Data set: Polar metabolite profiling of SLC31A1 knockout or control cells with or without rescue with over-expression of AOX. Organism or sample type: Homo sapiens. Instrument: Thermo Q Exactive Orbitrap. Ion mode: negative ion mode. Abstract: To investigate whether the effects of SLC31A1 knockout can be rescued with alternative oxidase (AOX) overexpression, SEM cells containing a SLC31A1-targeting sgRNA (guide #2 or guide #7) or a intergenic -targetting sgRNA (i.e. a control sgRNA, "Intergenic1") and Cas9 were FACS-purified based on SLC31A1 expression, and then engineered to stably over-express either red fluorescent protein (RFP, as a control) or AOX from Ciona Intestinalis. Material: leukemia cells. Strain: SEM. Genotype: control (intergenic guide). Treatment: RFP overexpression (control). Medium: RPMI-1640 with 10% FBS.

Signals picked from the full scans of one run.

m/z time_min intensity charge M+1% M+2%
125.024 7.12 2.5e5 - - -
146.025 7.12 1.7e5 - - -
157.014 7.12 1.4e5 - - -
109.029 7.12 1.2e5 - - -
198.986 7.12 1.0e5 - - -
101.061 7.12 9.2e4 - - -
259.046 7.14 8.3e5 - - -
487.094 7.14 4.7e5 - - -
462.078 7.14 3.5e5 - - -
105.015 7.14 2.2e5 - - -
96.009 7.14 1.5e5 - - -
475.071 7.14 1.2e5 - - -
563.108 7.14 1.1e5 - - -
195.030 7.14 8.3e4 - - -
245.078 7.14 8.2e4 - - -
447.077 7.14 8.1e4 - - -
159.067 7.14 7.2e4 - - -
469.084 7.16 2.3e5 - - -
218.036 7.17 1.3e6 - - -
106.023 7.17 1.2e6 - - -
127.004 7.17 1.1e6 - - -
453.089 7.17 8.3e5 1 22 6
187.025 7.17 6.3e5 - - -
189.022 7.17 5.8e5 - - -
304.037 7.17 4.8e5 - - -
368.011 7.17 4.8e5 - - -
345.083 7.17 4.5e5 - - -
107.024 7.17 2.9e5 - - -
105.023 7.17 2.9e5 - - -
376.078 7.17 2.7e5 - - -
214.036 7.17 2.3e5 - - -
253.002 7.17 2.0e5 - - -
183.988 7.17 1.9e5 - - -
188.025 7.17 1.6e5 - - -
545.114 7.17 1.6e5 1 29 -
352.016 7.17 1.5e5 - - -
127.040 7.17 1.5e5 - - -
260.054 7.17 1.3e5 - - -
155.035 7.17 1.3e5 - - -
398.059 7.17 1.2e5 - - -
286.062 7.17 1.2e5 - - -
375.058 7.17 1.2e5 - - -
407.064 7.17 1.1e5 - - -
460.901 7.17 1.1e5 - - -
279.036 7.17 1.0e5 - - -
131.016 7.17 1.0e5 - - -
170.010 7.17 9.2e4 - - -
142.051 7.17 9.2e4 - - -
195.051 7.17 8.6e4 - - -
366.970 7.17 8.5e4 - - -
244.985 7.17 7.3e4 - - -
105.022 7.19 2.3e5 - - -
200.998 7.19 2.0e5 - - -
187.098 7.19 1.7e5 - - -
532.120 7.19 1.7e5 - - -
105.048 7.19 1.5e5 - - -
157.051 7.19 8.8e4 - - -
208.993 7.19 8.4e4 - - -
277.145 7.19 8.2e4 - - -
200.986 7.19 8.1e4 - - -
243.032 7.19 7.9e4 - - -
254.016 7.19 7.4e4 - - -
229.083 7.19 7.3e4 - - -
297.047 7.21 2.9e5 - - -
261.051 7.21 2.7e5 - - -
164.989 7.22 6.1e5 - - -
170.994 7.22 5.0e5 - - -
105.016 7.22 2.4e5 - - -
241.036 7.22 1.2e5 - - -
104.991 7.22 1.2e5 - - -
451.073 7.22 7.5e4 - - -
476.086 7.24 4.7e5 1 17 -
406.044 7.24 2.3e5 - - -
232.052 7.24 1.4e5 - - -
471.100 7.24 1.1e5 - - -
242.177 7.24 1.1e5 - - -
573.092 7.24 8.1e4 - - -
374.079 7.26 4.3e5 - - -
425.058 7.26 1.9e5 - - -
449.057 7.26 1.2e5 1 40 -
180.067 7.27 1.6e6 1 10 -
531.117 7.27 7.6e5 - - -
149.046 7.27 6.7e5 - - -
530.120 7.27 2.4e5 - - -
458.903 7.27 1.7e5 - - -
495.100 7.27 7.5e4 - - -
260.946 7.27 7.5e4 - - -
346.087 7.27 7.4e4 - - -
515.089 7.27 7.1e4 - - -
206.031 7.29 1.4e6 - - -
183.000 7.29 4.6e5 - - -
74.025 7.29 1.9e5 - - -
225.004 7.29 1.3e5 - - -
248.078 7.29 1.2e5 - - -
139.051 7.29 1.0e5 - - -
256.023 7.29 7.4e4 - - -
479.085 7.32 3.2e5 1 19 -
258.034 7.32 2.1e5 - - -
323.044 7.32 1.9e5 - - -
474.087 7.32 1.7e5 1 46 -
145.051 7.32 1.6e5 - - -
393.068 7.32 1.4e5 - - -
198.986 7.32 1.4e5 - - -
170.046 7.32 1.0e5 - - -
181.014 7.32 9.9e4 - - -
167.035 7.32 9.2e4 - - -
503.086 7.32 8.3e4 - - -
211.025 7.32 8.3e4 - - -
320.044 7.34 2.7e5 - - -
401.057 7.34 2.2e5 - - -
575.108 7.34 1.7e5 - - -
475.089 7.34 1.5e5 - - -
593.119 7.34 1.4e5 1 22 -
140.035 7.34 1.4e5 - - -
256.237 7.34 1.3e5 - - -
207.034 7.34 1.2e5 - - -
197.977 7.34 1.2e5 - - -
233.067 7.34 1.1e5 - - -
251.041 7.34 1.1e5 - - -
404.044 7.34 9.3e4 - - -
129.092 7.34 9.1e4 - - -
467.068 7.34 7.8e4 - - -
143.072 7.34 7.5e4 - - -
168.984 7.34 7.1e4 - - -
273.977 7.36 9.1e4 - - -
102.020 7.36 3.7e5 - - -
419.064 7.36 1.2e5 - - -
478.090 7.36 1.1e5 - - -
784.156 7.36 1.1e5 - - -
168.013 7.36 1.0e5 - - -
157.087 7.36 9.6e4 - - -
135.945 7.36 9.1e4 - - -
330.048 7.36 8.6e4 - - -
156.996 7.36 8.5e4 - - -
156.030 7.36 8.1e4 - - -
87.009 7.39 1.0e6 - - -
224.002 7.39 9.3e4 - - -
139.005 7.39 9.0e4 - - -
112.004 7.39 7.8e4 - - -
122.007 7.39 7.8e4 - - -
162.041 7.42 7.7e5 - - -
229.036 7.42 2.4e5 - - -
325.998 7.42 1.9e5 - - -
148.033 7.42 1.8e5 - - -
197.996 7.42 1.4e5 - - -
365.073 7.42 1.2e5 - - -
121.041 7.42 1.1e5 - - -
437.075 7.42 1.0e5 - - -
251.998 7.43 1.0e5 - - -
112.988 7.44 5.4e5 - - -
127.999 7.44 2.8e5 - - -
131.018 7.44 2.7e5 - - -
154.003 7.44 1.5e5 - - -
130.051 7.44 1.3e5 - - -
216.015 7.44 1.2e5 - - -
136.994 7.44 1.2e5 - - -
135.986 7.44 1.1e5 - - -
294.083 7.44 7.8e4 - - -
382.064 7.46 2.6e5 - - -
106.996 7.47 4.3e5 - - -
366.997 7.47 1.6e5 - - -
381.032 7.47 1.3e5 - - -
279.073 7.47 9.5e4 - - -
341.975 7.47 9.5e4 - - -
460.092 7.47 8.8e4 - - -
405.086 7.47 8.1e4 - - -
387.058 7.47 7.5e4 - - -
408.059 7.47 7.3e4 - - -
493.100 7.47 7.2e4 - - -
272.944 7.48 1.5e5 - - -
523.075 7.48 7.8e4 - - -
364.054 7.49 1.6e5 1 37 -
118.015 7.49 1.3e5 - - -
151.997 7.49 1.2e5 - - -
176.020 7.49 9.4e4 - - -
379.069 7.49 8.3e4 - - -
505.065 7.49 7.8e4 - - -
270.946 7.51 1.6e5 - - -
76.970 7.52 3.8e5 - - -
165.020 7.52 3.5e5 - - -
403.061 7.52 2.8e5 - - -
143.108 7.52 2.5e5 - - -
98.025 7.52 2.3e5 - - -
275.980 7.52 1.2e5 - - -
325.067 7.52 1.1e5 - - -
143.072 7.52 9.6e4 - - -
185.112 7.52 9.5e4 - - -
228.013 7.52 8.1e4 - - -
273.977 7.52 8.0e4 - - -
80.965 7.54 1.3e6 - - -
157.124 7.54 3.5e5 - - -
95.980 7.54 2.3e5 - - -
189.052 7.54 2.3e5 - - -
219.176 7.54 2.0e5 - - -
96.977 7.54 1.8e5 - - -
171.139 7.54 1.7e5 - - -
381.079 7.54 1.3e5 - - -
172.958 7.54 7.4e4 - - -
433.080 7.57 1.2e6 1 18 -
91.022 7.57 3.5e5 - - -
432.084 7.57 3.3e5 - - -
419.085 7.57 3.0e5 1 21 -
166.055 7.57 1.8e5 - - -
93.035 7.57 1.7e5 - - -
390.049 7.57 1.4e5 - - -
571.077 7.57 1.3e5 - - -
164.035 7.57 7.4e4 - - -
112.988 7.59 4.7e5 - - -
110.025 7.59 2.8e5 - - -
262.057 7.59 2.4e5 - - -
375.057 7.59 1.7e5 - - -
199.171 7.59 1.6e5 - - -
272.089 7.59 1.6e5 - - -
115.076 7.59 1.6e5 - - -
154.003 7.59 1.5e5 - - -
333.084 7.59 1.4e5 - - -
301.057 7.59 1.2e5 - - -
349.059 7.59 9.8e4 - - -
331.049 7.61 1.7e5 - - -
364.041 7.62 2.8e5 - - -
170.046 7.62 1.1e5 - - -
363.057 7.62 8.9e4 - - -
391.089 7.64 6.8e5 1 23 -
376.051 7.64 2.9e5 - - -
234.062 7.64 1.6e5 - - -
212.003 7.64 1.2e5 - - -
262.018 7.64 1.1e5 - - -
132.019 7.64 9.0e4 - - -
123.902 7.64 7.8e4 - - -
295.068 7.66 2.5e5 1 6 -
377.053 7.66 1.5e5 - - -
381.049 7.67 8.7e5 1 13 -
362.042 7.67 5.6e5 - - -
191.056 7.67 5.3e5 - - -
363.075 7.67 4.9e5 1 14 -
276.041 7.67 4.9e5 - - -
477.070 7.67 3.4e5 1 26 -
378.050 7.67 3.3e5 - - -
86.025 7.67 2.6e5 - - -
327.048 7.67 2.5e5 - - -
495.080 7.67 2.5e5 - - -
380.052 7.67 2.4e5 - - -
111.020 7.67 2.1e5 - - -
345.028 7.67 1.7e5 - - -
179.056 7.67 1.7e5 - - -
351.075 7.67 1.5e5 - - -
395.065 7.67 1.4e5 - - -
153.067 7.67 1.4e5 - - -
229.959 7.67 1.1e5 - - -
465.070 7.67 1.0e5 - - -
397.009 7.67 1.0e5 - - -
161.046 7.67 9.9e4 - - -
336.074 7.67 9.8e4 - - -
421.080 7.67 8.3e4 - - -
359.044 7.67 7.6e4 - - -
247.995 7.67 7.5e4 - - -
402.992 7.67 7.5e4 - - -
351.039 7.67 7.2e4 - - -
362.055 7.69 4.6e5 - - -
319.068 7.69 4.3e5 - - -
362.079 7.69 1.3e5 - - -
476.074 7.69 7.7e4 - - -
389.073 7.69 5.5e5 - - -
160.992 7.69 5.1e5 - - -
131.018 7.69 4.6e5 - - -
287.053 7.69 2.8e5 1 19 -
353.009 7.69 2.6e5 1 11 -
425.094 7.69 2.5e5 - - -
449.075 7.69 2.1e5 - - -
380.065 7.69 2.0e5 - - -
132.038 7.69 1.6e5 - - -
445.100 7.69 1.5e5 - - -
361.058 7.69 1.5e5 - - -
173.046 7.69 1.4e5 - - -
87.045 7.69 1.2e5 - - -
185.987 7.69 1.1e5 - - -
372.079 7.69 1.1e5 - - -
475.054 7.69 1.0e5 - - -
127.040 7.69 8.4e4 - - -
357.058 7.69 8.3e4 - - -
447.077 7.69 7.7e4 - - -
255.063 7.69 7.4e4 - - -
451.090 7.69 7.2e4 - - -
100.040 7.72 2.3e5 - - -
283.067 7.72 1.9e5 1 23 -
175.014 7.72 9.7e4 - - -
101.061 7.72 8.0e4 - - -
82.030 7.72 7.7e4 - - -
234.034 7.72 7.3e4 - - -
349.015 7.74 2.3e5 1 24 -
266.999 7.74 1.9e5 - - -
263.041 7.74 2.9e5 - - -
223.046 7.74 2.8e5 - - -
192.040 7.74 1.5e5 - - -
377.035 7.74 1.5e5 - - -
459.100 7.74 1.4e5 - - -
155.035 7.74 1.1e5 - - -
258.023 7.74 9.9e4 - - -
353.037 7.76 1.5e5 - - -
228.994 7.77 1.0e6 - - -
71.014 7.77 6.6e5 - - -
163.083 7.77 2.8e5 - - -
124.988 7.77 2.5e5 - - -
390.076 7.77 1.1e5 - - -
332.071 7.77 1.0e5 - - -
366.073 7.79 7.0e5 - - -
133.014 7.79 3.5e5 - - -
220.984 7.79 2.3e5 - - -
290.057 7.79 2.1e5 - - -
153.031 7.79 1.8e5 - - -
160.025 7.79 1.8e5 - - -
163.047 7.79 1.5e5 - - -
226.018 7.79 1.5e5 - - -
247.063 7.79 1.4e5 - - -
231.032 7.79 1.4e5 - - -
127.021 7.79 1.2e5 - - -
447.993 7.79 1.2e5 - - -
186.013 7.79 1.2e5 - - -
275.013 7.79 1.0e5 - - -
339.057 7.79 9.5e4 - - -
378.014 7.79 7.6e4 - - -
356.056 7.82 3.1e5 - - -
267.072 7.82 1.9e5 - - -
244.023 7.82 1.6e5 - - -
305.024 7.82 1.3e5 - - -
229.997 7.82 9.3e4 - - -
535.054 7.82 8.2e4 - - -
349.040 7.84 1.5e6 1 13 -
335.001 7.84 1.5e5 - - -
397.063 7.84 8.2e4 - - -
291.053 7.84 1.1e6 - - -
185.009 7.84 1.1e6 - - -
201.052 7.84 9.0e5 - - -
155.000 7.84 7.9e5 - - -
446.991 7.84 6.0e5 - - -
515.035 7.84 4.2e5 1 24 -
335.063 7.84 2.8e5 - - -
167.021 7.84 2.8e5 - - -
365.014 7.84 2.2e5 - - -
394.009 7.84 1.8e5 - - -
189.021 7.84 1.7e5 - - -
352.057 7.84 1.3e5 - - -
365.084 7.84 1.2e5 - - -
334.879 7.84 1.1e5 - - -
395.045 7.84 9.8e4 - - -
227.202 7.84 9.0e4 - - -
488.042 7.84 8.5e4 - - -
222.981 7.84 8.4e4 - - -
517.051 7.84 8.2e4 - - -
329.073 7.87 1.4e6 1 13 -
263.058 7.87 1.0e6 1 12 -
71.014 7.87 9.2e5 - - -
219.051 7.87 8.9e5 1 11 -
249.043 7.87 6.1e5 - - -
213.982 7.87 4.8e5 - - -
211.001 7.87 4.7e5 - - -
369.085 7.87 4.1e5 - - -
371.030 7.87 2.8e5 - - -
212.057 7.87 2.3e5 - - -
359.084 7.87 2.1e5 - - -
293.069 7.87 1.8e5 - - -
323.026 7.87 1.6e5 - - -
258.985 7.87 1.4e5 - - -
248.047 7.87 1.3e5 - - -
247.027 7.87 1.2e5 - - -
355.036 7.87 7.9e4 - - -
368.090 7.87 7.6e4 - - -
289.018 7.87 7.2e4 - - -
487.040 7.89 3.0e5 - - -
341.019 7.89 1.2e6 1 18 -
135.022 7.89 1.1e6 - - -
310.067 7.89 7.4e5 - - -
135.020 7.89 5.5e5 - - -
338.078 7.89 5.4e5 - - -
418.996 7.89 2.4e5 - - -
441.089 7.89 2.2e5 1 9 -
292.068 7.89 1.8e5 - - -
322.994 7.89 1.7e5 - - -
274.057 7.89 1.4e5 - - -
383.084 7.89 1.1e5 - - -
230.067 7.89 1.1e5 - - -
378.076 7.89 9.5e4 - - -
421.013 7.89 8.7e4 - - -
366.016 7.89 8.6e4 - - -
481.023 7.89 7.5e4 - - -
316.992 7.92 8.7e5 1 6 5
189.041 7.92 3.8e5 - - -
113.024 7.92 2.6e5 - - -
229.997 7.92 1.4e5 - - -
393.068 7.92 1.3e5 - - -
343.068 7.92 1.2e5 - - -
297.039 7.92 8.6e4 - - -
313.024 7.94 1.2e6 1 11 -
321.047 7.94 8.7e5 - - -
323.008 7.94 4.7e5 - - -
391.001 7.94 3.1e5 - - -
351.056 7.94 2.7e5 - - -
295.013 7.94 2.6e5 - - -
326.073 7.94 2.2e5 - - -
343.035 7.94 1.9e5 - - -
